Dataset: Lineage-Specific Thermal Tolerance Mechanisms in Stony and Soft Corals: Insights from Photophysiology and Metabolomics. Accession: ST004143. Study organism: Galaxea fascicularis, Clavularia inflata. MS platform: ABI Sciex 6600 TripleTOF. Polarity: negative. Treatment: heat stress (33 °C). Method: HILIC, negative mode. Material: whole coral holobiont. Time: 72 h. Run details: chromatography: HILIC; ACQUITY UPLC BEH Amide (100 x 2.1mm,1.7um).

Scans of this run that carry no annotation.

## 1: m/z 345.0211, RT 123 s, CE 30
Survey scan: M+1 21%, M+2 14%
strong (>30%): 172.007 79.957 157.991 165.055
medium (5-30%): 147.044 265.069
weak (<5%): 119.051 250.032 201.028 103.057 167.004 158.032

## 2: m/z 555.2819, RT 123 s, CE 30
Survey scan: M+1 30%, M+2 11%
strong (>30%): 555.285
weak (<5%): 225.006

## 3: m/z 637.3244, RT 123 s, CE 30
strong (>30%): 464.308 555.280
medium (5-30%): 577.257 381.031
weak (<5%): 339.026 557.249 601.266 555.340 555.363 464.373

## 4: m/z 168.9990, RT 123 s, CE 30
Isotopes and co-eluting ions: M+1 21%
strong (>30%): 40.020 61.988 96.958

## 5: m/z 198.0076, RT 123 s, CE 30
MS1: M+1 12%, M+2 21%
strong (>30%): 40.021 60.018

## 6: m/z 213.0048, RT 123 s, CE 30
strong (>30%): 79.957
medium (5-30%): 96.956 87.007

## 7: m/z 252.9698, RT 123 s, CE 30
strong (>30%): 61.989
medium (5-30%): 174.937
weak (<5%): 59.014 94.978 130.946

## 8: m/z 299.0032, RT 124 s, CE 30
strong (>30%): 59.015 223.031 173.013 216.996 217.009 156.981
medium (5-30%): 201.019 201.035 61.987

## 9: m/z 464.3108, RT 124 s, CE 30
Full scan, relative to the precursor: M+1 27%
strong (>30%): 464.312
medium (5-30%): 403.270 196.038
weak (<5%): 140.010 267.268 78.959 386.226 421.258 284.269 152.992 375.225 393.236

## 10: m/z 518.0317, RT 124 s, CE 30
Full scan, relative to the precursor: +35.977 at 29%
strong (>30%): 345.022 464.306 464.323
medium (5-30%): 157.992 196.031 172.005 217.000 374.969 301.996

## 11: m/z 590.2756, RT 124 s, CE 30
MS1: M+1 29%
strong (>30%): 590.279 61.989 143.071

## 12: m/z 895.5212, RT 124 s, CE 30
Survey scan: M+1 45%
strong (>30%): 722.522
medium (5-30%): 821.603 821.570 722.464 303.229
weak (<5%): 810.609 303.248

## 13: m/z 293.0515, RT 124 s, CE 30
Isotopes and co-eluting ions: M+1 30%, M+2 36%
strong (>30%): 61.990 59.016 85.035 68.998 82.029
medium (5-30%): 221.154 87.005 87.013

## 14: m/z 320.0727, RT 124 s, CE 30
strong (>30%): 61.989
weak (<5%): 141.992 142.066

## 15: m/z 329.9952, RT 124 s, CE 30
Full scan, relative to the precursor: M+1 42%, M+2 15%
strong (>30%): 61.990
medium (5-30%): 99.008 126.055 172.001 79.956 59.012 122.029

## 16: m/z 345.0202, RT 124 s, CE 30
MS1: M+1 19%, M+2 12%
strong (>30%): 172.008 157.991 79.958
medium (5-30%): 147.047 165.054 265.063
weak (<5%): 203.024 87.008 201.025 59.014 170.999 108.041

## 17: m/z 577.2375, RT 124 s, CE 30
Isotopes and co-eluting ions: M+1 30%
strong (>30%): 464.316 513.256
medium (5-30%): 432.923 339.068 339.081 267.270 253.099

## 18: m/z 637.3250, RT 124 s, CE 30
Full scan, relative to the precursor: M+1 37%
strong (>30%): 464.315
medium (5-30%): 555.290 557.228 577.255 601.260 583.257 299.037 381.038
weak (<5%): 575.409 514.231 196.040

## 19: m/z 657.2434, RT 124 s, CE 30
strong (>30%): 577.246
medium (5-30%): 657.241
weak (<5%): 513.244 577.291 621.255

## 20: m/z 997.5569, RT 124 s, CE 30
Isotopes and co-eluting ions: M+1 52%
strong (>30%): 997.562
weak (<5%): 657.514 937.557

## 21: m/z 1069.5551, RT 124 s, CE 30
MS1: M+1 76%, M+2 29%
strong (>30%): 1069.564
weak (<5%): 997.559 1009.524

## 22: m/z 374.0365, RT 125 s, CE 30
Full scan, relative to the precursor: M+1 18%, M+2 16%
strong (>30%): 201.023 59.015
medium (5-30%): 157.034
weak (<5%): 172.008 215.929 320.088 205.027

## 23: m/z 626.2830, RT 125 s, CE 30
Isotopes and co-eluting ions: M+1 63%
strong (>30%): 552.305 532.180 84.011 305.177
medium (5-30%): 327.243 283.237 253.087 59.015 75.009 287.157
weak (<5%): 327.226 152.996

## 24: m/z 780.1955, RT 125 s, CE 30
strong (>30%): 607.174 730.570
medium (5-30%): 531.171 780.207 331.259 531.148 157.990 706.556 778.037 706.513 303.228 575.162

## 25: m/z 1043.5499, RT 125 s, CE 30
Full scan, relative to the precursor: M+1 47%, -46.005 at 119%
strong (>30%): 1043.540
medium (5-30%): 983.558
weak (<5%): 958.555 707.350 681.353 700.344 983.606 673.346 673.364 699.374 997.502 301.221 415.141 397.138 379.123 655.350 84.008

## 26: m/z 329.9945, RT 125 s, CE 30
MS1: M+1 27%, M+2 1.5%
strong (>30%): 61.988 79.958 59.016 156.976 172.005
medium (5-30%): 150.053

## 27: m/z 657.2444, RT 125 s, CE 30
strong (>30%): 577.247
weak (<5%): 657.252 621.273

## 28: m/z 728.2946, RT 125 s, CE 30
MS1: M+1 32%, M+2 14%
strong (>30%): 555.282

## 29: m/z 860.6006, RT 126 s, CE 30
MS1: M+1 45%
strong (>30%): 860.604
weak (<5%): 828.582 772.508 828.554 828.611 786.601 363.253 658.443 786.639 283.188 464.314 810.604 555.295 217.005 810.548 615.426 349.174 345.243

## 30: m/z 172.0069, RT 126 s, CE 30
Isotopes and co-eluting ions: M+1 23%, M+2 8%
strong (>30%): 79.958
weak (<5%): 80.965

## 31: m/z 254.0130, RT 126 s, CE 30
strong (>30%): 61.989

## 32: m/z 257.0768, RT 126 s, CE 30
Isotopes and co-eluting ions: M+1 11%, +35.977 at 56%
strong (>30%): 79.957 172.007
medium (5-30%): 156.983 59.014 82.027 40.020 171.973
weak (<5%): 82.034 40.017

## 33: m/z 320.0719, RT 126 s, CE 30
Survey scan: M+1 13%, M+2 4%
strong (>30%): 61.988
weak (<5%): 259.971

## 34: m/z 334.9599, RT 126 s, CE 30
strong (>30%): 273.211 255.204 61.992 232.923
medium (5-30%): 274.936 114.983 95.048 174.932 176.971 83.050

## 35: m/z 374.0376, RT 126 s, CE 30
strong (>30%): 201.023 59.015
medium (5-30%): 157.036 234.047
weak (<5%): 172.010 60.017 112.042

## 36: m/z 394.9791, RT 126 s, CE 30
strong (>30%): 274.938 334.967
medium (5-30%): 316.951 181.122 59.013 236.987 185.119 183.112 213.112 183.098 334.953 259.138 113.093
weak (<5%): 139.117 61.988

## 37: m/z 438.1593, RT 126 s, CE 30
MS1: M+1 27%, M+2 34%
strong (>30%): 265.153 265.136
medium (5-30%): 61.989 172.007

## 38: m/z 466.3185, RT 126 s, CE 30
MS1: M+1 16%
strong (>30%): 466.319
medium (5-30%): 198.036 345.943 196.036 197.044
weak (<5%): 40.020

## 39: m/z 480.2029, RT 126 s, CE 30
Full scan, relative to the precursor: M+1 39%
strong (>30%): 307.191 172.006 209.117 213.118 193.084 79.957
medium (5-30%): 143.067

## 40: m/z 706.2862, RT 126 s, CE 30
strong (>30%): 577.237
medium (5-30%): 632.386
